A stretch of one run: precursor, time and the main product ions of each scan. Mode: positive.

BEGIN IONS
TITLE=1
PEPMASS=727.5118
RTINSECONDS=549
81.0315 7
99.0835 11
108.0857 14
175.1343 8
213.1168 7
263.1669 8
272.7069 10
306.1981 6
380.2589 11
454.9719 8
570.8688 7
624.4412 7
669.0979 7
723.5135 8
724.0173 11
724.2487 13
724.4897 20
724.6010 8
725.0143 13
725.5114 7
725.5695 9
727.5098 100
END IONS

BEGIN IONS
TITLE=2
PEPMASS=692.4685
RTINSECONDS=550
108.0853 18
115.0770 15
117.0918 33
130.0995 22
137.1048 17
157.1220 15
175.1308 35
190.9046 31
191.9039 15
195.1479 15
267.8413 14
291.8673 13
312.1744 17
358.8196 14
371.2603 19
496.8422 14
564.3699 13
689.5405 13
690.4536 15
690.5012 16
690.8132 21
692.4692 100
END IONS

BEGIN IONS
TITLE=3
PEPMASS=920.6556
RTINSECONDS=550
101.0977 36
117.0900 97
137.0976 34
175.1335 42
214.1364 32
215.1459 100
243.1588 23
244.1707 33
250.9223 24
272.1956 34
273.1896 81
302.2074 33
339.9321 24
361.9011 28
487.3383 32
620.4054 32
789.9965 46
853.5930 30
916.6279 54
916.7934 27
917.1168 74
917.6223 33
END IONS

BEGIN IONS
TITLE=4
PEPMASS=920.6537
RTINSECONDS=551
115.0736 61
117.0901 59
186.1258 100
206.1417 35
221.1934 31
243.1486 57
244.1557 44
255.1565 32
273.1848 87
293.2005 36
339.9409 33
360.2537 59
388.2528 33
389.2518 57
447.2972 44
476.8337 41
621.4151 33
679.4659 40
737.4899 34
789.9882 54
916.6135 90
917.1221 76
END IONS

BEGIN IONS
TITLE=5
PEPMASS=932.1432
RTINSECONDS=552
117.0897 4
159.1382 4
195.8051 4
257.1548 3
271.1595 5
284.2430 4
314.2406 3
377.1830 4
418.2918 5
424.4021 4
447.3017 4
503.3224 4
523.8943 5
614.4263 4
854.0534 3
881.3301 4
928.3135 4
928.6635 7
929.6334 7
930.3080 5
930.6406 24
932.1399 100
END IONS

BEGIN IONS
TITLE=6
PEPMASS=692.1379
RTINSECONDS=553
79.0639 12
99.0790 8
108.0834 10
137.1322 8
147.1152 12
157.1210 8
175.1316 9
189.1625 10
190.9024 25
233.1761 13
307.3125 9
315.1865 14
371.2369 9
395.1990 10
415.2566 13
422.4465 9
487.3282 8
526.7354 12
677.4492 11
690.1317 9
690.5081 10
692.1282 100
END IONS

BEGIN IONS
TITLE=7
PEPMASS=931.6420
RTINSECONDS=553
137.1052 3
192.1023 3
231.1512 3
235.1622 3
255.1947 2
323.1497 4
349.2613 2
402.9719 3
505.3393 7
621.4244 5
651.7224 2
760.6375 2
770.0598 3
770.9918 2
844.9938 2
867.9015 3
877.5715 3
912.0140 3
927.0791 3
927.6520 3
929.1862 3
931.6417 100
END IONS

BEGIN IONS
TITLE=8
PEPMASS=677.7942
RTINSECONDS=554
101.0917 18
108.0808 31
117.0912 47
166.1253 42
173.0767 22
215.1470 43
233.1711 26
244.1696 18
247.8327 24
263.2389 21
273.1848 21
282.2757 18
293.2024 22
440.4071 18
505.3362 23
522.3607 18
580.3704 24
597.8441 23
633.9363 26
675.5323 21
676.1329 19
677.7879 100
END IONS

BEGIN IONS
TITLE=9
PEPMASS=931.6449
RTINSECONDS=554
99.0775 4
115.0765 5
137.1102 4
157.1178 4
269.0577 4
302.2029 5
496.8605 5
533.1575 5
538.9349 5
588.2340 4
685.2631 4
755.8435 3
763.5109 7
793.5525 4
795.5626 3
855.5988 3
860.9307 3
928.1164 4
929.1376 3
929.2037 5
929.6796 5
931.6450 100
END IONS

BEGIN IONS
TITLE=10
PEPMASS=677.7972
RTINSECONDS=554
81.0302 7
87.0501 7
108.0858 9
117.0903 10
163.0999 6
180.0625 6
215.1463 12
231.1545 7
243.1583 6
280.2656 10
281.8481 6
301.1946 8
341.1228 5
438.2111 5
443.9312 6
503.3137 7
563.3846 6
675.4547 12
675.5450 6
675.6509 7
676.1299 8
677.7935 100
END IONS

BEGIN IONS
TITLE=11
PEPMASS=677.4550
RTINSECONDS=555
87.0457 8
89.0527 6
99.0814 12
101.0980 10
108.0835 11
115.0755 9
117.0911 15
204.1534 7
233.1764 18
284.8180 7
313.8730 6
342.2117 6
391.2218 6
447.8184 7
519.3055 6
652.0285 7
672.5228 7
674.2792 6
674.9884 11
675.4755 17
675.8134 9
677.4594 100
END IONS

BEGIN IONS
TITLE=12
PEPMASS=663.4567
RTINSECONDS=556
99.0650 18
99.0869 14
101.0573 15
108.0864 36
117.0886 19
137.1065 16
166.1279 22
175.1337 16
176.1415 13
177.1157 17
186.1235 20
195.1446 17
206.1308 16
247.8293 20
376.2785 14
403.1746 13
563.3789 16
593.3852 14
660.5230 16
661.4282 14
661.4944 22
663.4559 100
END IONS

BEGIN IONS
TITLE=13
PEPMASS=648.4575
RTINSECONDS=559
81.0323 47
99.0785 37
108.0871 100
115.0745 31
117.0910 79
166.1319 41
177.1185 43
186.1227 34
195.8059 28
204.8150 38
215.1632 29
224.1633 26
233.1703 60
248.1611 35
273.1890 26
347.8648 26
389.2471 32
418.2910 34
563.3605 26
611.3228 30
645.5054 29
646.4878 28
END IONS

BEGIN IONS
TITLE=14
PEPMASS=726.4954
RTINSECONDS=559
175.1333 24
233.1688 28
252.8159 14
257.8290 16
262.1982 13
302.7115 13
353.3293 13
358.2558 14
443.2518 13
534.3305 13
565.3583 16
565.4041 16
679.4690 19
686.4501 17
697.4942 16
723.4549 14
723.9847 21
724.2418 60
724.4981 46
724.7410 33
724.8413 30
726.4971 100
END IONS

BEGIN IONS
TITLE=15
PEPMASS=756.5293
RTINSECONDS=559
135.1099 6
173.1030 5
188.1469 7
216.1353 6
259.1117 5
273.1162 5
277.1860 6
332.2255 7
345.1927 5
349.2568 9
353.1256 5
419.3206 5
437.3384 5
477.2991 5
505.3525 7
523.3740 6
587.0198 6
697.4753 7
736.5621 6
753.4633 6
754.5626 8
756.5266 100
END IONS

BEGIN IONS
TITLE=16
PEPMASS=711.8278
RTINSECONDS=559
108.0882 84
117.0890 94
118.0917 36
137.1099 58
166.1271 86
175.1343 79
190.9033 41
195.1451 57
215.1449 100
235.0696 41
237.1542 57
283.2605 60
291.8539 42
325.2220 44
446.3192 36
457.2813 40
505.3306 37
705.1630 37
708.4922 70
709.1663 41
709.4950 45
709.5665 48
END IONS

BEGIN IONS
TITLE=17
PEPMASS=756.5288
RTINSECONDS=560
117.0895 9
186.9995 7
189.1209 8
215.1647 9
273.1758 7
316.8657 8
344.9799 7
416.3192 7
416.7715 7
438.2849 7
526.3367 8
553.4418 7
591.4435 7
599.8936 7
641.5529 8
675.4565 10
675.9534 7
696.8019 15
706.4833 7
753.5817 13
754.8238 13
756.5319 100
END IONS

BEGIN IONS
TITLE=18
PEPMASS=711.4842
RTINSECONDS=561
99.0758 10
108.0839 11
117.0910 18
137.1084 13
157.1049 11
158.1086 11
167.1265 10
173.0868 10
175.1305 14
195.1430 28
219.1460 11
233.1754 15
257.8383 12
267.1741 10
331.2140 12
345.2003 10
556.0447 12
686.7061 11
708.4993 13
708.9756 16
709.6723 11
711.4785 100
END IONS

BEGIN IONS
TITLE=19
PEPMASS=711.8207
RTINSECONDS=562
99.0805 43
117.0902 31
137.1086 16
185.9076 19
195.1477 18
215.1476 18
225.1566 20
233.1713 33
260.1804 16
263.1625 19
298.8811 22
305.1366 18
319.2196 21
365.7389 18
375.2107 19
391.2525 23
409.7602 23
555.0331 19
576.4912 19
679.4354 22
708.5005 36
711.8149 100
END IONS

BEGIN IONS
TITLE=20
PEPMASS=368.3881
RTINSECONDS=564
87.0572 5
113.0694 11
121.0641 3
130.0986 18
131.0718 8
131.1000 4
159.1175 4
179.1065 5
181.0820 3
202.0437 3
203.0489 3
204.0013 3
210.1312 4
213.0140 5
237.1204 4
256.1825 3
283.2889 5
287.1430 3
325.1624 5
336.1864 3
366.3262 4
368.3911 100
END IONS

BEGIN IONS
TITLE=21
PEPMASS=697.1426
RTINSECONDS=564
101.0768 9
108.0861 14
117.0896 18
159.1010 10
175.1302 14
190.9032 12
195.8126 13
215.1525 12
219.1566 14
233.1277 9
233.1780 29
420.2542 10
428.3022 13
463.0864 11
498.3576 10
563.3633 11
579.3657 12
691.4905 10
694.4686 14
694.9873 10
695.4755 20
697.1340 100
END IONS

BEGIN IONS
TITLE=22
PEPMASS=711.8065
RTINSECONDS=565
87.0450 100
175.1325 90
175.1620 46
186.1206 43
191.0380 46
191.1232 44
195.0995 53
233.1722 76
247.8279 44
267.1730 60
287.1638 44
342.2242 49
363.9179 44
369.2611 78
379.7284 43
389.2766 75
390.2595 44
447.2975 57
484.8247 44
619.4025 49
695.6549 53
709.4325 46
END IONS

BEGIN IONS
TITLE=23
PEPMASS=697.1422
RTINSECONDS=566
99.0823 11
117.0935 8
132.0970 6
167.1268 6
177.1183 6
190.8945 6
243.1520 6
320.8240 6
344.2306 6
439.2896 6
447.2921 6
505.3492 6
589.8759 6
644.0823 7
665.4461 8
667.2102 6
693.4854 7
694.8773 6
695.1623 9
695.4755 17
695.5549 7
697.1403 100
END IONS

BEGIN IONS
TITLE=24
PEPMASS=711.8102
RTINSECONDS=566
108.0863 28
117.0859 18
175.1326 11
221.1154 9
233.1757 11
244.1682 18
272.1578 9
287.1948 8
313.1670 9
331.2154 9
331.7425 11
359.2975 9
389.2460 9
436.2761 9
437.3618 9
554.3851 10
661.4453 11
667.4365 9
694.1199 9
708.8006 10
709.3721 10
711.8113 100
END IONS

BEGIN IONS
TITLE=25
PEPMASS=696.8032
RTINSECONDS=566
99.0735 6
137.1072 8
175.1353 14
190.9016 11
215.1385 7
226.1609 6
233.1729 9
247.8281 16
271.1610 6
317.2096 6
325.2198 8
331.2367 8
449.2954 6
505.3083 6
514.3710 6
679.6345 5
693.4542 10
693.5610 6
693.7177 7
694.6036 6
694.9925 7
696.8031 100
END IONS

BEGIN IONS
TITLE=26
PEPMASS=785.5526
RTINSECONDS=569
117.0908 11
175.1353 12
178.8849 8
195.1464 11
233.1740 12
239.1590 13
302.7079 7
327.7377 11
331.2370 9
367.2321 12
380.7549 9
441.2573 8
530.3810 7
563.3577 7
637.4031 7
643.5081 8
666.4161 9
731.1570 8
781.7586 8
782.2812 10
782.5632 10
785.5535 100
END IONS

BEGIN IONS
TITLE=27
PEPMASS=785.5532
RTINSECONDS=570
99.0858 10
108.0834 16
117.0896 9
166.1290 22
193.0193 9
224.1749 14
253.8377 10
255.1200 9
266.2155 9
295.2023 9
357.9939 8
376.2645 8
380.1047 10
433.2321 8
447.2785 9
496.3350 9
697.1350 9
782.5331 24
782.8597 10
783.1917 10
783.5329 10
785.5490 100
END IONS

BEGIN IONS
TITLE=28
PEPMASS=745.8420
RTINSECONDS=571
101.0965 9
115.0749 20
117.0891 24
175.1331 12
186.1164 10
206.1316 9
224.1719 9
233.1676 15
234.1761 11
238.1194 9
259.1759 21
273.1828 15
283.2313 12
324.2186 9
351.2211 12
369.2455 14
372.2273 9
494.9879 9
726.0905 10
737.1391 10
742.5664 13
745.8402 100
END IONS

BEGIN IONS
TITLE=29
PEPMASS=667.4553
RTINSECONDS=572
79.0638 8
99.0727 9
117.0919 15
166.1270 12
175.1365 15
179.1164 9
186.1260 16
195.8045 22
233.1746 21
262.2005 8
273.1863 12
302.2101 11
322.2214 10
333.2095 10
448.2745 12
487.3357 10
563.3788 13
664.4006 10
665.5326 10
665.7991 9
665.9451 9
667.4559 100
END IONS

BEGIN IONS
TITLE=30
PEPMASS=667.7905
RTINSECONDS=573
108.0877 12
115.0752 10
117.0879 9
137.1085 10
166.1357 6
175.1306 10
195.1487 7
200.1158 7
233.1572 7
247.8243 6
383.2692 6
448.2929 6
466.2968 6
505.3344 5
603.3892 5
614.2238 5
623.5011 6
664.4331 7
664.6637 9
665.4413 10
666.2085 8
667.7864 100
END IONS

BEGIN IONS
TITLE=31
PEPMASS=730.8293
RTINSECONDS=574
87.0437 13
99.0713 11
117.0913 17
166.1288 11
176.1343 11
225.1162 15
234.1690 15
260.8431 14
294.2185 17
370.2557 11
415.9352 12
466.8101 13
467.3142 13
555.1756 12
682.7853 12
683.5524 15
686.4337 12
699.9511 13
726.9941 18
727.5671 13
728.0201 16
730.8313 100
END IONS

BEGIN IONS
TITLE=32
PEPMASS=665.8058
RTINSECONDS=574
108.0856 100
115.0745 54
117.0894 23
157.0838 21
195.1431 34
209.0826 21
228.8225 20
263.1974 21
266.8442 20
389.2596 36
427.2950 21
447.2878 28
538.3570 21
552.3387 19
607.3919 31
620.4213 27
662.2052 26
662.5343 26
662.7749 23
663.4380 40
663.4832 36
663.9276 29
END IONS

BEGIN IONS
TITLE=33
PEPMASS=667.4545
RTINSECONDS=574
108.0853 7
115.0764 6
117.0839 3
175.1294 5
195.1470 4
215.1385 3
233.1714 3
247.8335 4
286.8699 4
302.2079 6
405.2025 3
438.2787 4
448.9657 3
505.3365 7
547.3902 3
612.9469 3
655.9894 4
664.4516 4
664.4989 4
665.4498 8
665.7838 3
667.4538 100
END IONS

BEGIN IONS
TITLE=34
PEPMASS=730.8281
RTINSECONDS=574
102.1020 11
117.0915 11
175.1345 19
185.1179 11
214.1362 15
217.1683 11
231.1534 12
237.1239 11
301.2039 14
313.2008 11
349.2666 12
449.2610 12
461.1921 11
467.2727 13
490.3474 11
527.3743 12
568.0159 14
699.2435 17
718.2454 11
727.5009 25
727.5701 12
730.8298 100
END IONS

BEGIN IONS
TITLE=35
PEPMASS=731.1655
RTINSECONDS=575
99.0785 9
112.9472 13
115.0730 13
117.0925 11
186.1250 14
190.0725 12
236.9993 8
255.1527 9
271.0482 8
272.7886 8
314.1695 8
335.2263 10
363.9098 9
389.2471 10
461.2681 10
525.3600 11
727.9753 18
728.5111 13
728.6069 10
729.1636 8
729.5245 16
731.1611 100
END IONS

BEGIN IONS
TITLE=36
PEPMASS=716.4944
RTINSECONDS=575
81.0299 89
99.0777 100
175.1339 61
215.1472 96
231.1687 58
239.9176 72
279.1632 82
305.8695 65
310.8995 58
313.1922 70
317.2108 51
325.8741 65
403.2228 56
433.2715 70
447.3004 68
473.9812 54
504.7937 56
552.0341 58
671.4522 61
698.9689 84
714.5021 60
714.5351 56
END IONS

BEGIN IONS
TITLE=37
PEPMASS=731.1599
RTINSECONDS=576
144.9601 9
157.1257 10
160.9644 8
195.8711 8
204.1480 8
210.1507 9
244.1711 9
256.1223 10
267.1920 12
302.7303 12
325.2291 18
350.9864 8
363.1513 8
399.9034 8
497.3576 9
667.4609 11
723.5027 8
727.0148 8
728.7410 9
728.9681 9
729.5948 18
731.1663 100
END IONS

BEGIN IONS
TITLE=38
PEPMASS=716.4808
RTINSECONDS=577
99.0772 8
101.0968 10
157.1227 8
175.1328 18
195.8006 7
215.1431 7
215.8240 10
289.2077 8
309.7398 7
396.2661 7
438.7810 6
473.3113 7
482.3059 11
525.3801 6
570.3712 7
671.2917 8
677.4518 6
712.4710 8
713.5154 11
714.5112 7
714.6714 8
716.4871 100
END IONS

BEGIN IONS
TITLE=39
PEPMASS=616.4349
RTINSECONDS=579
227.9266 22
229.9211 41
245.9366 28
247.9323 28
267.9392 46
269.9337 28
289.9445 31
290.9263 20
291.9311 27
309.9539 29
311.9464 26
331.9539 90
351.9572 18
352.9463 22
393.9663 28
413.9770 50
455.9845 39
475.9935 54
477.9856 33
540.0059 100
558.0170 43
616.4312 94
END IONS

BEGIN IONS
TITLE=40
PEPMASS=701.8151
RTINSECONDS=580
82.9460 9
125.0651 9
137.1084 25
139.0750 12
177.1172 9
195.8053 9
197.0983 9
265.1429 8
267.1251 12
313.2074 10
325.2164 11
335.2574 9
348.3914 10
378.3107 18
389.1416 9
409.7615 10
614.9160 12
697.0707 10
699.4080 11
699.4788 13
700.1631 9
701.8132 100
END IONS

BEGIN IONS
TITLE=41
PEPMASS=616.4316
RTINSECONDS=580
229.9216 36
243.9390 26
245.9364 64
247.9344 28
267.9379 40
269.9346 36
287.9441 26
289.9429 27
290.9246 26
309.9534 23
329.9521 31
331.9489 51
393.9715 41
395.9611 28
413.9737 31
415.9715 27
456.0070 35
475.9920 40
477.9901 37
540.0040 81
558.0133 45
616.4374 100
END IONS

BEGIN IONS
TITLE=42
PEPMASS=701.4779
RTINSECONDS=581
87.0483 12
157.1228 14
175.1272 10
197.1086 11
233.1775 16
248.1077 11
253.8445 9
255.1224 10
289.8758 15
356.9248 10
378.3087 12
389.2578 12
419.2587 10
427.2915 10
473.8303 10
488.8326 10
505.3228 9
621.4271 10
660.4685 16
699.1248 11
699.9704 10
701.4757 100
END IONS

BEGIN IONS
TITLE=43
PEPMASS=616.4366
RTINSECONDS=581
125.9938 19
212.9174 18
227.9250 22
228.9093 25
243.9392 32
245.9352 44
267.9402 25
269.9363 35
274.9297 32
289.9461 39
311.9503 22
331.9568 26
391.9666 19
393.9706 41
413.9763 42
415.9678 17
455.9798 38
475.9894 26
477.9829 32
540.0071 100
558.0198 57
616.4339 53
END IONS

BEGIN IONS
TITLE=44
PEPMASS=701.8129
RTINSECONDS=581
101.0903 8
108.0864 10
166.1307 7
173.0824 15
175.1329 10
273.6971 7
311.1436 7
345.0180 7
349.2591 9
375.2342 9
438.7830 7
496.8300 11
561.3544 9
586.9065 8
641.3475 10
663.3828 8
696.8388 10
699.4616 16
699.5768 17
700.1424 13
700.2917 13
701.8109 100
END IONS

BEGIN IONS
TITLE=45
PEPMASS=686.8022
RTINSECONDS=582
117.0887 87
153.0893 29
155.0635 39
157.1050 39
166.1024 31
179.1124 37
186.1220 29
212.0561 29
217.0793 44
233.1709 31
244.1689 41
291.1650 33
298.7610 31
319.1866 31
329.0307 33
351.7136 32
415.1264 40
433.0662 30
458.3156 30
562.3511 30
685.1409 69
686.7977 100
END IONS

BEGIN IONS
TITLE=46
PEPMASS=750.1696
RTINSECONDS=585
79.0612 23
99.0807 19
115.0767 22
208.1346 20
239.0623 19
243.1623 20
251.1626 22
273.0483 31
292.6899 26
409.2431 21
519.3182 21
568.4473 20
580.3817 24
648.2185 21
661.4303 22
698.4837 25
716.8665 19
745.9194 21
746.7278 21
747.5375 22
748.5132 48
750.1782 100
END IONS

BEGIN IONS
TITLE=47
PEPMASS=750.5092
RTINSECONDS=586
108.0904 11
146.1161 10
165.0949 8
173.0767 7
182.0298 8
233.1742 8
240.2115 7
311.2675 9
320.1964 8
325.1484 8
341.3102 7
511.8394 14
540.8549 8
565.0555 7
696.1098 9
700.9562 10
747.0828 8
747.5615 9
747.8218 9
748.0307 10
748.5256 12
750.5095 100
END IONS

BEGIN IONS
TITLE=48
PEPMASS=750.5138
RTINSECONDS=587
80.9487 15
99.0814 19
114.9986 13
115.0753 15
289.1365 13
297.1939 15
370.2585 14
387.2464 15
416.7710 14
446.7755 14
471.3297 13
504.3264 14
505.3438 15
532.2781 13
670.4424 15
696.9946 18
701.6198 13
707.7172 15
735.4849 14
748.5242 49
748.8561 15
750.5161 100
END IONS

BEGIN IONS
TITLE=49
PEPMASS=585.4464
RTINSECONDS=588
123.0827 9
124.0879 6
155.9732 5
156.9383 5
239.0853 5
245.9334 5
282.2920 4
284.8129 5
285.1287 5
288.8912 6
291.1534 4
318.1283 5
327.1980 5
331.9491 4
355.1953 5
394.9793 5
414.9804 9
519.9122 7
558.0336 9
559.0295 7
582.5699 5
585.4508 100
END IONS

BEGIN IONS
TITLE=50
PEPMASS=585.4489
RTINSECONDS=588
80.9452 2
92.0551 3
125.0005 3
152.1215 3
181.0464 3
191.8956 2
209.0833 2
227.1270 2
245.9191 3
255.1743 2
299.2938 3
342.7737 2
409.9619 2
425.0019 3
501.9832 2
529.3676 3
531.3849 3
547.3672 2
558.0156 6
558.9995 2
582.2849 3
585.4510 100
END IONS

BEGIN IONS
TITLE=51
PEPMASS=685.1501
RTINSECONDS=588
99.0784 35
133.0666 26
207.1096 21
234.1838 21
262.1970 21
267.1765 100
274.1219 23
305.8690 30
342.2200 25
365.8034 23
378.2823 22
410.2664 24
438.7901 21
467.3135 30
516.8511 28
554.3849 32
678.4876 21
679.4764 24
682.1105 24
682.5359 33
682.7953 46
683.5510 36
END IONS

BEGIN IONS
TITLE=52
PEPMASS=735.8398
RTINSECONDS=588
117.0878 54
167.1087 42
173.0793 90
191.0148 34
236.9023 35
291.2185 33
325.2273 49
351.2241 49
388.2709 42
454.2781 36
491.3109 37
492.6507 35
522.5585 36
588.9373 36
620.4098 40
627.9138 39
687.8033 40
717.7486 36
723.5077 34
733.5094 83
734.0020 39
734.1835 100
END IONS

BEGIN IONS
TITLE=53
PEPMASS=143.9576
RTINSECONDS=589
97.0383 6
98.0961 5
120.9588 7
121.9663 85
126.9674 5
131.9613 100
END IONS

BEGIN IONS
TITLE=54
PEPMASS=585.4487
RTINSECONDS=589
165.0487 2
174.1058 3
223.0958 2
227.9269 2
246.8535 2
248.8679 2
253.1171 2
303.0564 2
311.1456 2
321.2019 2
327.1719 3
379.1594 2
417.2169 2
457.0022 3
529.2325 2
529.3752 4
530.3807 2
535.2788 2
558.0208 14
558.9867 2
583.3136 2
585.4493 100
END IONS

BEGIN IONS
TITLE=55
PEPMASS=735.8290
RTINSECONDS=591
87.0435 6
99.0789 6
166.1316 8
233.0448 7
233.1748 6
301.1955 11
311.1870 9
313.1965 15
409.2644 10
409.3829 6
425.1920 6
454.9917 9
482.3240 6
491.2794 6
693.0750 6
719.5023 6
732.0220 6
732.1675 8
733.8570 10
734.0082 9
734.1569 6
735.8312 100
END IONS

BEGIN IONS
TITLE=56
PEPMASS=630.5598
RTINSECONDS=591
83.0867 13
195.9794 7
196.9919 7
237.1152 8
241.0407 7
277.1367 8
294.2714 8
297.1301 8
323.0812 8
394.2379 7
438.2833 10
506.2383 8
509.5930 7
515.7883 8
536.2936 7
546.9645 7
554.8825 7
601.3912 9
627.2386 8
627.6716 8
628.5671 8
630.5560 100
END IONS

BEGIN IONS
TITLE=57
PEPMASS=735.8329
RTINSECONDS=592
99.0836 8
101.0980 8
117.0934 8
133.0804 6
213.0328 5
227.8279 8
273.1647 7
365.7546 6
391.9245 6
401.0019 5
430.2711 5
431.2968 6
493.3433 7
543.4421 5
652.9691 6
681.4225 5
684.4311 6
730.2822 6
733.5141 6
734.0059 7
734.1779 10
735.8356 100
END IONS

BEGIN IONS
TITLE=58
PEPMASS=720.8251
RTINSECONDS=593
233.1468 10
244.1660 10
322.2089 13
325.1970 12
331.2284 10
358.9082 12
372.2355 8
380.2501 16
408.2611 9
431.2597 9
493.3127 14
496.8325 11
512.6758 23
563.2598 10
571.7430 9
638.4379 9
641.9390 9
686.7953 11
699.9767 13
717.4780 18
719.0004 11
720.8285 100
END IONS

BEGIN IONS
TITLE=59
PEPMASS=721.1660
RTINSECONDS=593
117.0863 10
137.1128 8
142.0687 22
157.1238 17
181.1309 8
206.1436 9
264.1704 8
295.1860 8
301.1964 7
305.8669 8
307.6983 7
409.7809 15
427.3041 11
525.0428 8
565.0455 9
576.3831 8
674.0077 8
717.5368 7
719.3297 7
719.5059 17
719.6494 8
721.1602 100
END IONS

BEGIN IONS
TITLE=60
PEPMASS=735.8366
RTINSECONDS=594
131.0830 10
166.1288 8
201.0524 8
207.0965 8
277.1743 10
282.2769 12
288.1911 9
291.1199 8
303.2150 9
335.2127 10
365.9933 11
380.2491 7
409.2765 9
445.2801 7
454.9655 11
474.3185 9
565.7003 8
607.3470 12
733.0179 7
733.5182 9
734.0134 9
735.8383 100
END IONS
